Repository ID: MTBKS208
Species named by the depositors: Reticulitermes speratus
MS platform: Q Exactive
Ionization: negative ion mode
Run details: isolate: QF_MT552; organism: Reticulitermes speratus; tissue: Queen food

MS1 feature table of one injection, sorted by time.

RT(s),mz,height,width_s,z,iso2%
684,262.9119,1.5e4,57,-,-
684,383.2811,1.2e4,8,-,-
686,417.2864,2.1e4,8,-,-
686,317.1244,1.6e4,48,-,-
686,425.3286,1.6e4,18,-,-
686,264.0304,1.4e4,18,-,-
690,243.1965,2.6e4,8,-,-
690,312.9130,1.6e4,36,-,-
690,295.2281,1.4e4,16,-,-
690,361.1508,1.3e4,30,-,-
692,236.9296,8.4e4,20,-,-
692,346.8646,7.7e4,8,-,-
692,502.7807,7.6e4,8,-,-
692,232.9310,6.8e4,8,-,-
692,320.8646,6.7e4,24,-,-
692,509.7979,6.7e4,11,-,-
692,525.8087,6.1e4,11,-,-
692,274.8590,5.0e4,8,-,-
692,363.8766,4.9e4,20,-,-
692,237.9301,4.7e4,8,-,-
692,229.9370,3.6e4,8,-,-
692,290.8540,2.9e4,14,-,-
692,324.8590,2.6e4,18,-,-
692,364.9107,2.5e4,46,-,-
692,479.8040,2.5e4,22,-,-
692,351.8681,2.3e4,81,-,-
692,241.9462,2.3e4,34,-,-
692,475.8093,2.1e4,24,-,-
692,367.9080,1.9e4,30,-,-
692,251.9825,1.8e4,22,-,-
692,550.8001,1.7e4,43,-,-
692,343.8937,1.7e4,79,-,-
692,317.9174,1.5e4,34,-,-
692,493.8200,1.5e4,20,-,-
692,380.8858,1.4e4,18,-,-
692,344.8658,1.2e4,68,-,-
694,698.9128,3.9e4,45,-,-
694,469.1392,1.8e4,15,-,-
694,423.8372,1.6e4,24,-,-
694,254.9759,1.5e4,35,-,-
